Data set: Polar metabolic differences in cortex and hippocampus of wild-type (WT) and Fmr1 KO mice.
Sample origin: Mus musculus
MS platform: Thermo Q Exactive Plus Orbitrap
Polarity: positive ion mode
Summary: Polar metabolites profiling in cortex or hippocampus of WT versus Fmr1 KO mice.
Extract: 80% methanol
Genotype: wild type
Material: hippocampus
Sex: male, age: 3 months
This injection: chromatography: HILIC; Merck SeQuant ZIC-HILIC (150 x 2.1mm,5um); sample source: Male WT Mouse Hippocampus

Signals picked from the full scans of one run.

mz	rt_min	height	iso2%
887.676	11.56	7.7e5	-
672.606	11.56	7.0e5	-
765.205	11.56	6.7e5	-
887.517	11.56	6.5e5	-
887.597	11.56	6.4e5	-
652.883	11.56	6.2e5	-
853.612	11.56	5.9e5	-
716.226	11.56	5.9e5	-
672.788	11.56	5.8e5	-
765.551	11.56	5.7e5	-
693.561	11.56	5.2e5	-
652.911	11.56	5.0e5	-
792.784	11.56	4.6e5	-
672.121	11.56	4.6e5	-
887.716	11.56	4.6e5	-
740.066	11.56	4.6e5	-
715.835	11.56	4.3e5	-
672.515	11.56	4.0e5	-
887.437	11.56	3.6e5	-
964.778	11.56	3.5e5	-
740.100	11.56	3.3e5	-
766.100	11.56	2.8e5	-
764.896	11.56	2.4e5	-
739.664	11.58	9.3e5	-
739.966	11.58	9.0e5	-
853.575	11.58	8.8e5	-
652.853	11.58	8.1e5	-
792.640	11.58	7.5e5	-
853.534	11.58	6.9e5	-
715.870	11.58	6.7e5	-
821.774	11.58	6.0e5	-
924.495	11.58	5.0e5	-
924.662	11.58	3.7e5	-
964.864	11.58	3.6e5	-
792.821	11.58	3.6e5	-
924.411	11.58	3.3e5	-
738.964	11.58	2.7e5	-
634.229	11.58	2.5e5	-
821.367	11.58	2.1e5	-
716.161	11.61	9.6e5	-
